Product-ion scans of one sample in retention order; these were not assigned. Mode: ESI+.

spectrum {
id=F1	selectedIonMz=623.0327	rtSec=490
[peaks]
623.0311,100;
540.0042,84;
477.9850,32;
558.0137,27;
393.9637,19;
475.9893,18;
455.9841,14;
413.9705,14;
415.9653,11;
541.0057,11;
331.9437,10;
351.9519,6;
289.9299,6;
457.9818,5;
269.9238,5;
395.9616,5;
287.9356,4;
353.9453,4;
373.9571,4;
478.9836,4
}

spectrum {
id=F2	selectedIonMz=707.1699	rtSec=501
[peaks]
707.1708,100;
200.9332,7;
284.8037,4;
346.7786,3;
245.1335,3;
446.7054,3;
184.8696,2;
300.0544,2;
336.9179,2;
357.0612,2;
299.0479,2;
286.9990,2;
242.8306,2;
339.1838,1;
362.0219,1;
405.1870,1;
444.7181,1;
223.0430,1;
341.0118,1;
216.9057,1;
361.0241,1;
360.0273,1
}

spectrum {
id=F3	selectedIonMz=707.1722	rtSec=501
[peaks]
707.1703,100;
184.8711,6;
200.9340,5;
284.8021,5;
299.0468,3;
223.0453,2;
346.7823,2;
226.9397,2;
357.0547,2;
224.0468,2;
355.0646,2;
300.0468,2;
356.0648,1;
705.4877,1;
336.9190,1;
352.7928,1;
252.8639,1;
369.7836,1;
207.0163,1;
225.0275,1;
430.0803,1;
431.0825,1;
302.8184,1;
358.0650,1;
432.0747,1
}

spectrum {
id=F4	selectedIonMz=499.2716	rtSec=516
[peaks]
499.2706,100;
184.8699,27;
226.9385,10;
284.8017,10;
285.8021,7;
158.9423,6;
346.7868,5;
90.9493,5;
107.9400,5;
497.3839,4;
162.8860,4;
348.7807,3;
303.8208,3
}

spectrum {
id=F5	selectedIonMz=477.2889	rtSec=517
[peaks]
253.0275,100;
309.0934,43;
365.1579,30;
254.0294,13;
147.0931,10;
184.8696,10;
271.0363,8;
310.0968,8;
366.1618,7;
82.9140,3;
91.0249,3;
461.2552,3;
80.9154,3;
421.2224,3;
251.0283,3;
176.9959,2;
255.0393,2;
339.1872,2;
383.1710,2;
307.0971,2;
311.1027,2;
242.8396,2;
134.0785,2;
128.9305,2
}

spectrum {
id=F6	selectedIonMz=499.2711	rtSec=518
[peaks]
499.2711,100;
184.8693,21;
284.8021,9;
252.8612,6;
158.9417,5;
339.1875,4;
185.8690,3;
302.8135,3;
285.8020,3;
162.8855,2;
346.7740,2
}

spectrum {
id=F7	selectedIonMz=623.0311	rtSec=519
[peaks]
623.0324,100;
540.0042,97;
477.9835,37;
558.0138,33;
475.9901,23;
393.9635,22;
455.9823,20;
413.9722,16;
415.9675,14;
541.0049,12;
351.9493,10;
331.9432,9;
289.9298,6;
457.9760,5;
269.9239,5;
353.9438,5;
290.9147,4;
373.9579,4;
329.9472,4;
559.0114,4;
478.9824,4
}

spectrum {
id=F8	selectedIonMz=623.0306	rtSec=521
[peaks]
623.0323,100;
540.0035,81;
477.9854,31;
558.0139,25;
393.9635,20;
475.9894,20;
455.9837,15;
413.9701,12;
415.9663,10;
541.0101,10;
331.9451,9;
457.9788,6;
289.9311,5;
351.9499,5;
290.9143,4;
353.9474,4;
395.9529,4;
478.9854,4;
269.9248,4;
559.0204,4
}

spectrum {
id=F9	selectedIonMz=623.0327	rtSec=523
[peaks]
623.0320,100;
540.0049,78;
477.9848,31;
558.0157,30;
475.9896,16;
455.9831,15;
393.9639,13;
413.9696,12;
541.0078,11;
415.9657,9;
331.9449,8;
351.9533,6;
457.9798,5;
269.9236,5;
333.9372,4;
478.9850,4;
395.9598,4;
284.8021,3
}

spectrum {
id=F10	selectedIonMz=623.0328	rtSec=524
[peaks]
623.0309,100;
540.0042,90;
477.9851,33;
558.0146,24;
475.9897,20;
393.9630,19;
455.9825,13;
413.9691,12;
541.0065,11;
415.9656,10;
331.9417,10;
351.9516,9;
333.9396,5;
395.9574,5;
457.9789,5;
559.0184,5;
289.9298,4;
478.9798,4;
391.9666,4;
269.9233,4;
125.9665,4;
287.9358,4;
290.9154,4
}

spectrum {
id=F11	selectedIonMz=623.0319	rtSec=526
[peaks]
623.0317,100;
540.0042,85;
477.9860,30;
558.0149,29;
393.9637,19;
475.9886,17;
455.9839,14;
541.0046,12;
415.9666,11;
413.9706,11;
331.9457,10;
289.9312,7;
351.9494,7;
353.9467,5;
457.9817,5;
269.9232,4;
478.9820,4
}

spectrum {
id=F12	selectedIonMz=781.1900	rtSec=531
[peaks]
781.1906,100;
284.7974,4;
226.9303,4;
342.7685,4;
357.0555,3;
216.9028,3;
355.0590,3;
299.0491,3;
352.7886,2;
340.7804,2;
371.0921,2;
779.5133,2;
107.9390,2;
284.9917,2;
184.8677,2;
287.0035,2;
361.0169,2;
373.0952,2;
418.8079,2;
82.9131,2;
358.0621,2;
207.0164,2;
506.6768,2;
223.0462,1;
431.0866,1;
225.0280,1;
342.0130,1;
360.0200,1
}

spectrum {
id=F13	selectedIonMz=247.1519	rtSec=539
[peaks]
124.0619,100;
148.0639,24;
107.0341,17;
125.0641,12;
165.0910,12;
135.0957,7;
110.0393,6;
117.9334,6;
175.0763,6;
136.0005,5
}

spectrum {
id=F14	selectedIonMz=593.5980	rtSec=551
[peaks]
310.3002,100;
327.3274,30;
311.3048,22;
309.3163,20;
593.6009,7;
328.3351,5;
284.8031,5;
190.8850,4;
184.8714,3;
282.2682,3;
352.7963,2;
338.3310,2;
90.9471,2;
591.3708,2
}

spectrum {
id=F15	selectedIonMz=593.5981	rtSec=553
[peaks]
310.3004,100;
327.3273,31;
311.3043,22;
309.3159,17;
328.3296,7;
90.9483,6;
593.5964,6;
184.8685,4;
284.7999,4;
312.3033,3;
338.3340,2
}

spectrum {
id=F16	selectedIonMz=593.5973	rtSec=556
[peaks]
310.2994,100;
327.3271,24;
311.3043,18;
309.3174,16;
90.9477,7;
328.3303,6;
593.5978,5;
184.8677,3;
80.9172,3;
107.9401,3;
216.9027,3;
82.9125,3;
312.3106,3;
284.8040,2
}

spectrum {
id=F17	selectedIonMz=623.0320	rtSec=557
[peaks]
623.0322,100;
540.0040,91;
477.9851,37;
558.0172,25;
475.9922,19;
393.9632,17;
455.9836,17;
415.9681,15;
413.9725,14;
331.9444,13;
541.0087,13;
289.9343,8;
351.9492,7;
457.9785,6;
158.9427,5
}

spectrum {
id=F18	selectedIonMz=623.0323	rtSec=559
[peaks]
540.0030,100;
623.0315,99;
558.0159,29;
477.9858,24;
455.9846,21;
393.9620,16;
475.9904,14;
415.9630,13;
413.9718,11;
541.0088,10;
331.9451,9;
351.9497,7;
269.9221,5;
333.9388,5;
457.9793,4;
373.9580,4
}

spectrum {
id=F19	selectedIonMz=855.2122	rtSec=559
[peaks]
855.2127,100;
355.0594,19;
357.0613,10;
356.0620,9;
184.8683,9;
190.8832,9;
358.0560,9;
226.9375,8;
352.7962,8;
360.0269,8;
342.7577,7;
430.0829,7;
284.9992,7;
286.0019,6;
243.9324,6;
372.0894,6;
280.8860,6;
90.9454,6;
301.0466,6;
299.0575,6;
216.9073,5;
284.8001,5;
238.8853,5;
175.9364,5;
294.9250,5;
158.9456,4;
352.8885,4;
684.9101,4
}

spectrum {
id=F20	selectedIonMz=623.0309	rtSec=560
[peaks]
623.0316,100;
540.0026,76;
477.9832,27;
558.0158,27;
393.9645,19;
475.9889,17;
455.9852,16;
413.9724,14;
415.9663,14;
541.0071,12;
331.9444,11;
395.9594,7;
289.9294,7;
290.9153,5;
291.9256,5;
269.9222,4;
373.9566,4;
351.9525,4;
478.9842,4;
457.9779,4
}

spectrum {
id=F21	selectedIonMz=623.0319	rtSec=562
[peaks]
623.0327,100;
540.0023,70;
558.0156,24;
477.9865,23;
475.9902,18;
455.9811,17;
393.9640,16;
415.9674,10;
351.9522,9;
541.0073,8;
413.9707,7;
457.9784,7;
331.9437,7;
478.9800,6;
289.9311,5;
559.0201,4;
291.9278,4;
333.9412,4;
391.9697,4;
373.9594,4
}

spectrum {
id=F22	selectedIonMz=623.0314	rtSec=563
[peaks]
623.0307,100;
540.0037,89;
477.9845,41;
558.0141,33;
475.9893,27;
393.9640,23;
455.9839,20;
413.9678,15;
415.9686,12;
541.0031,11;
331.9458,9;
351.9474,8;
333.9383,8;
125.9669,7;
216.9064,7;
478.9820,6;
457.9771,6;
289.9296,6;
290.9196,5;
353.9488,5;
395.9529,5;
90.9482,5;
284.8008,4;
226.9350,4;
349.9557,4;
559.0144,4
}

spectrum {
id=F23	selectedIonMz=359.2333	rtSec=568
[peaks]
359.2320,100;
184.8715,10;
90.9496,8;
357.1957,7;
158.9414,6;
222.9767,5
}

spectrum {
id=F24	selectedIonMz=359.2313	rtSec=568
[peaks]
359.2310,100;
90.9486,27;
158.9415,8;
184.8687,8;
107.9396,5
}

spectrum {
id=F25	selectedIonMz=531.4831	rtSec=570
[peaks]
531.4839,100;
158.9423,50;
226.9339,16;
90.9474,11;
184.8674,8;
529.3478,6;
156.9657,5;
162.9760,5;
132.9668,5;
190.8839,5;
200.9393,4;
242.8286,4;
185.8673,3;
107.9431,3;
261.0586,3;
294.9246,3
}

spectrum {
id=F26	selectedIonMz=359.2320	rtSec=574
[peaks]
359.2302,100;
90.9477,22;
158.9422,13;
184.8667,10;
357.1552,7;
357.1946,6;
268.0822,6;
291.1206,6
}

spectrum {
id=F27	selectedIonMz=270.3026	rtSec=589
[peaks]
270.3024,100;
186.2030,32;
226.2375,13;
187.2054,8;
109.0778,7;
230.1279,6
}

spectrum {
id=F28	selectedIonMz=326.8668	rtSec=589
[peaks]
90.9469,100;
158.9445,16;
228.8801,13;
238.8607,7;
115.9381,7;
132.9702,7;
64.9468,6;
190.8821,6;
220.8527,6;
160.9997,6;
231.8558,5
}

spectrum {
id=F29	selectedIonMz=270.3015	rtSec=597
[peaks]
270.3028,100;
186.2028,25;
226.2378,11;
187.2043,6;
184.1841,5;
268.2528,5;
102.0977,5;
142.1359,4;
189.0590,4;
128.1202,4;
205.0291,4
}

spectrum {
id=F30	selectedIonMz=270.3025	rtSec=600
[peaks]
270.3033,100;
186.2016,29;
226.2364,14;
204.0458,6;
102.1010,5;
268.2550,4;
114.1020,3;
148.0638,3
}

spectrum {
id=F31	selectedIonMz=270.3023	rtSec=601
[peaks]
270.3025,100;
186.2039,31;
226.2359,21;
227.2393,7;
230.1272,5;
134.9780,5;
268.2526,4
}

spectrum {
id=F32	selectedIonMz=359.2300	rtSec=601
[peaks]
359.2337,100;
90.9480,35;
226.9370,18;
158.9431,13;
132.9611,6;
289.1690,6;
162.9773,5;
111.0552,5
}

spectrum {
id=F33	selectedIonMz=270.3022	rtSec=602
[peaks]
270.3016,100;
186.2028,44;
226.2353,11;
268.2471,5;
102.1007,5;
107.0339,3;
204.0409,3;
227.2439,3;
254.2319,3;
224.2477,3;
230.1191,3
}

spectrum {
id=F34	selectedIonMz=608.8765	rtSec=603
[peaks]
200.9340,100;
158.9420,21;
226.9339,14;
336.9243,12;
90.9491,9;
281.2822,9;
266.9648,7;
306.8834,6;
310.2996,6;
216.9049,6;
205.0258,6;
565.5660,6;
238.8917,5;
204.0524,5;
170.0135,5;
270.9652,5;
123.0151,5;
268.9805,5;
336.9781,4;
203.0457,4;
566.5551,4;
334.9497,4;
605.3820,4;
270.9146,4
}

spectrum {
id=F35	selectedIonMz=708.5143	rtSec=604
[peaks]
607.3908,100;
551.3271,96;
495.2626,82;
663.4530,73;
608.3969,47;
664.4561,35;
496.2651,31;
552.3322,30;
439.1990,22;
200.9336,20;
226.9363,12;
665.4619,8;
609.3972,7;
158.9435,6;
553.3290,6;
497.2707,5;
440.2015,5;
336.9203,5;
184.8661,4;
383.1333,3;
437.1863,3;
132.9618,2;
708.5046,2;
251.1111,2;
554.3498,2
}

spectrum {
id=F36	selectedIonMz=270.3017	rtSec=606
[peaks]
270.3028,100;
186.2021,18;
226.2352,12;
254.2333,5;
102.1005,5;
134.9774,2
}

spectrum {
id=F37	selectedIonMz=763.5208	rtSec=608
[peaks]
101.0434,100;
226.9336,43;
158.9426,17;
352.8858,11;
102.0995,8;
218.9055,7;
216.9065,7;
362.9164,6;
90.9484,6;
200.9342,6;
102.0474,5;
261.1310,3;
254.9703,3;
242.9049,3;
252.9531,3;
286.8223,3;
228.9346,2;
294.9248,2;
184.8713,2;
354.8792,2;
495.2192,2;
97.0483,2;
237.0927,2;
340.9560,2;
284.9507,2
}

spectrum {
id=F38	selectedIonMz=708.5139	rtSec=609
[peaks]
495.2633,100;
551.3268,95;
607.3911,83;
663.4544,62;
552.3297,37;
608.3929,35;
664.4573,27;
496.2678,26;
439.1967,20;
665.4597,9;
609.3967,7;
497.2698,6;
553.3300,6;
440.2019,5;
200.9345,4;
158.9411,2;
226.9332,2;
383.1301,2
}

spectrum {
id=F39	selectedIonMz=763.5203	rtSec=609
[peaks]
226.9340,100;
101.0433,97;
158.9434,26;
216.9047,26;
90.9471,15;
218.9018,13;
200.9333,12;
362.9123,9;
352.8877,9;
227.9410,9;
422.8957,6;
354.9149,5;
286.9925,5;
420.8802,4;
321.8580,4
}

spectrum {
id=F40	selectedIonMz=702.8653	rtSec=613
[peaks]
226.9355,100;
158.9425,27;
362.9167,23;
495.2620,15;
551.3306,14;
90.9473,8;
607.3871,7;
227.9390,5;
216.9049,5;
294.9267,4;
430.9113,4;
200.9328,4;
663.4340,3;
252.9495,3;
336.9151,3;
634.1550,2;
663.5140,2;
498.0204,2;
333.0415,2;
170.0092,2;
299.0662,2;
133.9606,2
}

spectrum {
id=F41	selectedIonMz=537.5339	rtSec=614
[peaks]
282.2669,100;
283.2712,26;
299.2947,21;
281.2834,16;
300.2978,5;
537.5353,2;
200.9355,2
}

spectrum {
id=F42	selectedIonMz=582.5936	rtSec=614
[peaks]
282.2673,100;
299.2943,44;
281.2830,27;
283.2702,18;
537.5338,17;
300.2962,9;
538.5353,8;
284.2720,2
}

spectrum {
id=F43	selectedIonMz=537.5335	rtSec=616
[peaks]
282.2669,100;
299.2938,20;
283.2704,20;
281.2819,18;
300.2964,4;
537.5322,2;
200.9340,2
}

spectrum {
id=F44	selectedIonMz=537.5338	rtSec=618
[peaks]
282.2666,100;
299.2937,20;
283.2710,19;
281.2805,14;
200.9338,10;
300.2964,5;
132.9635,3;
537.5336,2;
284.2754,2
}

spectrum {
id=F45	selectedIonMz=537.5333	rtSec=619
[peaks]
282.2668,100;
299.2929,19;
281.2831,17;
283.2679,13;
200.9340,10;
158.9436,6;
300.2982,6;
132.9634,3;
162.9785,3;
537.5347,3;
284.2710,3;
226.9417,2;
281.6896,2;
90.9463,2
}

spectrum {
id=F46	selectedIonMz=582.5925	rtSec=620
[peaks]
282.2663,100;
299.2941,36;
281.2828,21;
283.2686,15;
158.9418,14;
537.5311,13;
226.9345,9;
538.5367,8;
300.2965,7;
90.9481,7;
301.3048,3;
64.9433,3;
519.5198,3;
107.9416,3;
177.0312,2;
173.9982,2;
200.9337,2
}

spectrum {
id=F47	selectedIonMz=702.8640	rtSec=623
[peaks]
226.9353,100;
158.9417,22;
362.9153,17;
90.9472,10;
430.9103,8;
294.9265,5;
227.9388,4;
216.9053,2;
607.3824,2
}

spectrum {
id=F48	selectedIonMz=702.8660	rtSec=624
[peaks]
226.9353,100;
158.9425,27;
362.9184,17;
90.9475,11;
294.9315,7;
227.9431,6;
663.4528,4;
430.9077,3;
551.3302,3;
495.2632,3;
607.3964,3;
298.9581,3;
296.9823,2
}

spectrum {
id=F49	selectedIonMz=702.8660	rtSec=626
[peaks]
226.9355,100;
158.9424,20;
362.9206,11;
90.9468,6;
200.9329,5;
227.9410,5;
607.3975,5;
430.9082,5;
294.9299,4;
495.2578,2
}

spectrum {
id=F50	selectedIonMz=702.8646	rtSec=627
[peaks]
226.9353,100;
158.9415,32;
362.9177,16;
90.9478,14;
200.9354,7;
227.9379,5;
430.9073,5;
294.9314,4;
495.2613,3;
228.9365,3;
607.3969,2;
156.9660,2;
263.0696,2
}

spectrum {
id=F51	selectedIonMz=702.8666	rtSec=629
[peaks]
226.9351,100;
158.9417,21;
362.9174,12;
90.9471,8;
294.9267,5;
430.9090,5;
200.9364,3;
227.9430,3
}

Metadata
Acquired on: maXis
Study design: Extracts and solid-phase extraction (SPE) fractions of cyanobacteria (Rivulariaceae) were analysed by LC-MS/MS for molecular networking. The runs include crude extracts, SPE fractions, methanol blanks and QC samples; no treatment comparison is designed.
Run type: pooled QC
Method: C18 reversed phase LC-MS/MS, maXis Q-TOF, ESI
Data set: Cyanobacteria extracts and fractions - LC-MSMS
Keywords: Rivulariaceae, Cyanobacteria
